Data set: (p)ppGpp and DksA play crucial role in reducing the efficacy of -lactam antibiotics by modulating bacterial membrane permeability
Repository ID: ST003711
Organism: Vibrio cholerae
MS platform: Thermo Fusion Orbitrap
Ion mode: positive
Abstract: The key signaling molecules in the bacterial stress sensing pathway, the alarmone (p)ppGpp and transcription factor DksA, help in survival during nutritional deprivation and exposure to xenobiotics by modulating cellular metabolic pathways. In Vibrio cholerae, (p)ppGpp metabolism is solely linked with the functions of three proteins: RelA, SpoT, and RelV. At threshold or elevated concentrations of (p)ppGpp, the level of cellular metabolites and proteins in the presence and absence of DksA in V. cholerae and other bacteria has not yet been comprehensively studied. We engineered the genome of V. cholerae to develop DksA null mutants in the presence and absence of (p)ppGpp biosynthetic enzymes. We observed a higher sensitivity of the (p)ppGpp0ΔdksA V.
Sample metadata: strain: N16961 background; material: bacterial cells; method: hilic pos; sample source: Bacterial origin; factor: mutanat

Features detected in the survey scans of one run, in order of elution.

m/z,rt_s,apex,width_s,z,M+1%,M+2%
606.769,227,6.3e3,7,-,-,-
353.827,227,6.1e3,7,-,-,-
423.149,227,6.0e3,11,-,-,-
258.109,227,5.7e3,18,-,-,-
289.187,227,5.4e3,7,-,-,-
440.933,227,5.2e3,7,-,-,-
306.264,227,5.0e3,41,-,-,-
602.775,227,4.8e3,14,-,-,-
258.170,229,5.6e4,14,1,18,-
298.115,229,3.2e4,28,1,17,-
210.062,229,9.6e3,18,-,-,-
293.175,229,6.1e3,104,-,-,-
590.795,229,5.6e3,7,-,-,-
168.052,231,2.1e4,19,-,-,-
210.110,231,2.1e4,18,-,-,-
336.071,231,1.4e4,14,-,-,-
460.277,231,1.0e4,12,-,-,-
182.079,231,1.0e4,16,-,-,-
101.060,231,1.0e4,149,-,-,-
502.244,231,8.4e3,76,-,-,-
166.072,231,7.2e3,28,-,-,-
410.205,231,5.7e3,11,-,-,-
550.628,231,4.9e3,30,-,-,-
174.039,232,6.9e4,16,1,6,-
227.968,232,4.0e4,18,-,-,-
341.062,232,3.9e4,12,-,-,-
183.063,232,2.8e4,19,-,-,-
184.047,232,9.5e3,23,-,-,-
372.249,232,9.0e3,12,-,-,-
800.779,232,8.9e3,35,-,-,-
219.003,232,7.2e3,12,-,-,-
480.280,232,6.8e3,152,-,-,-
167.068,232,6.3e3,11,-,-,-
563.670,232,6.1e3,12,-,-,-
187.126,232,4.8e3,50,-,-,-
121.086,234,3.9e4,182,-,-,-
303.106,234,3.3e4,12,-,-,-
153.054,234,2.6e4,18,-,-,-
413.808,234,1.6e4,16,-,-,-
657.393,234,1.5e4,9,-,-,-
191.010,234,1.2e4,16,-,-,-
211.995,234,1.2e4,16,-,-,-
325.088,234,1.1e4,11,-,-,-
395.836,234,1.0e4,14,-,-,-
564.338,234,9.6e3,67,-,-,-
415.805,234,8.4e3,14,-,-,-
337.878,234,7.3e3,12,-,-,-
334.303,234,7.0e3,119,-,-,-
252.181,234,6.9e3,82,-,-,-
545.699,234,6.3e3,12,-,-,-
229.967,234,6.3e3,11,-,-,-
379.993,234,6.0e3,18,-,-,-
284.295,234,5.7e3,64,-,-,-
197.115,234,5.7e3,14,-,-,-
287.222,234,5.5e3,78,-,-,-
326.157,234,5.4e3,18,-,-,-
129.102,234,5.2e3,58,-,-,-
100.076,234,4.9e3,106,-,-,-
300.138,236,2.8e4,34,-,-,-
446.261,236,2.4e4,11,-,-,-
180.150,236,2.4e4,11,-,-,-
155.068,236,1.6e4,18,-,-,-
411.810,236,1.3e4,16,-,-,-
154.084,236,1.2e4,18,-,-,-
397.834,236,1.1e4,14,-,-,-
836.646,236,1.0e4,30,-,-,-
820.672,236,9.2e3,30,-,-,-
248.018,236,8.1e3,19,-,-,-
780.811,236,8.0e3,32,-,-,-
841.602,236,7.6e3,34,-,-,-
685.204,236,6.4e3,62,-,-,-
156.984,236,6.0e3,50,-,-,-
199.206,236,5.7e3,60,-,-,-
561.673,236,5.7e3,12,-,-,-
289.237,236,5.0e3,96,-,-,-
172.851,236,4.8e3,14,-,-,-
306.060,238,7.3e4,19,-,-,-
305.269,238,2.0e4,273,-,-,-
663.454,238,1.7e4,81,-,-,-
94.065,238,1.5e4,273,-,-,-
610.184,238,1.0e4,114,-,-,-
821.708,238,9.6e3,39,-,-,-
818.359,238,9.4e3,127,-,-,-
156.052,238,9.0e3,18,-,-,-
290.086,238,8.9e3,18,-,-,-
758.222,238,8.8e3,101,-,-,-
159.113,238,5.8e3,9,-,-,-
850.551,238,5.6e3,21,-,-,-
170.096,238,5.6e3,163,-,-,-
134.064,238,5.4e3,21,-,-,-
116.017,238,5.1e3,39,-,-,-
733.996,238,4.8e3,21,-,-,-
220.902,238,4.7e3,19,-,-,-
367.238,240,2.7e4,165,-,-,-
536.166,240,1.5e4,146,-,-,-
838.643,240,1.4e4,30,-,-,-
297.240,240,1.3e4,183,-,-,-
754.926,240,1.1e4,32,-,-,-
252.189,240,1.1e4,267,-,-,-
845.596,240,1.0e4,32,-,-,-
756.923,240,7.6e3,37,-,-,-
847.593,240,7.2e3,30,-,-,-
771.861,240,7.1e3,32,-,-,-
308.058,240,6.4e3,14,-,-,-
778.813,240,6.3e3,34,-,-,-
903.429,240,5.6e3,27,-,-,-
813.720,240,5.4e3,25,-,-,-
883.460,240,5.3e3,25,-,-,-
759.881,240,5.2e3,11,-,-,-
133.086,240,4.7e3,18,-,-,-
796.785,241,1.8e4,30,-,-,-
798.782,241,1.6e4,34,-,-,-
817.714,241,1.6e4,34,-,-,-
819.711,241,1.3e4,37,-,-,-
777.852,241,1.2e4,30,-,-,-
840.641,241,1.2e4,35,-,-,-
773.858,241,1.1e4,37,-,-,-
534.291,241,1.1e4,96,-,-,-
843.599,241,1.0e4,34,-,-,-
752.929,241,8.8e3,34,-,-,-
398.644,241,8.5e3,46,-,-,-
842.638,241,7.7e3,35,-,-,-
378.675,241,7.4e3,53,-,-,-
779.849,241,7.4e3,37,-,-,-
868.523,241,7.4e3,25,-,-,-
413.217,241,6.9e3,129,-,-,-
79.990,241,6.7e3,53,-,-,-
792.790,241,6.3e3,32,-,-,-
309.247,241,6.2e3,35,-,-,-
901.431,241,5.5e3,30,-,-,-
823.705,241,5.4e3,12,-,-,-
362.974,241,5.1e3,44,-,-,-
512.174,243,2.3e4,21,1,27,-
244.787,243,1.6e4,55,-,-,-
282.222,243,1.1e4,78,-,-,-
822.669,243,1.1e4,41,-,-,-
859.573,243,1.0e4,37,-,-,-
801.740,243,1.0e4,37,-,-,-
861.570,243,9.6e3,32,-,-,-
882.499,243,8.7e3,34,-,-,-
289.777,243,8.3e3,51,-,-,-
863.567,243,7.7e3,30,-,-,-
880.502,243,7.6e3,32,-,-,-
826.664,243,6.7e3,35,-,-,-
251.205,243,6.5e3,87,-,-,-
908.384,243,6.3e3,25,-,-,-
805.734,243,6.3e3,30,-,-,-
256.264,243,6.1e3,176,-,-,-
906.387,243,5.9e3,21,-,-,-
484.254,245,4.1e4,165,-,-,-
88.076,245,2.5e4,209,-,-,-
186.828,245,1.7e4,59,-,-,-
96.922,245,1.4e4,60,-,-,-
322.714,245,1.3e4,55,-,-,-
775.855,245,1.2e4,39,-,-,-
824.667,245,9.7e3,32,-,-,-
225.196,245,8.2e3,163,-,-,-
803.737,245,7.7e3,35,-,-,-
799.743,245,7.6e3,41,-,-,-
885.458,245,7.6e3,34,-,-,-
889.452,245,6.3e3,28,-,-,-
365.707,245,5.9e3,51,-,-,-
314.217,245,5.4e3,21,-,-,-
884.496,245,5.3e3,34,-,-,-
834.649,245,5.3e3,27,-,-,-
388.342,245,5.2e3,43,-,-,-
910.381,245,5.1e3,19,-,-,-
123.079,247,2.6e4,233,-,-,-
246.784,247,1.8e4,57,-,-,-
139.915,247,1.7e4,57,-,-,-
862.531,247,9.1e3,28,-,-,-
452.608,247,9.1e3,50,-,-,-
224.176,247,8.8e3,18,-,-,-
248.781,247,8.2e3,46,-,-,-
857.576,247,8.0e3,34,-,-,-
175.133,247,7.9e3,147,-,-,-
260.143,247,7.8e3,18,-,-,-
241.093,247,7.7e3,21,-,-,-
887.454,247,7.5e3,34,-,-,-
565.800,247,7.5e3,19,-,-,-
491.867,247,6.7e3,19,-,-,-
782.808,247,6.3e3,34,-,-,-
139.148,247,6.0e3,67,-,-,-
376.678,247,5.4e3,35,-,-,-
301.141,247,4.8e3,32,-,-,-
336.691,248,3.4e4,55,-,-,-
262.758,248,3.4e4,55,-,-,-
260.761,248,3.0e4,55,-,-,-
121.040,248,2.6e4,11,-,-,-
431.911,248,2.3e4,25,-,-,-
340.007,248,2.2e4,25,-,-,-
489.870,248,1.3e4,21,-,-,-
815.717,248,1.2e4,34,-,-,-
487.873,248,1.2e4,25,-,-,-
140.047,248,1.0e4,9,-,-,-
243.080,248,1.0e4,23,-,-,-
345.739,248,7.3e3,46,-,-,-
927.316,248,5.9e3,21,-,-,-
262.180,248,5.5e3,11,-,-,-
429.914,250,2.7e4,25,3,42,-
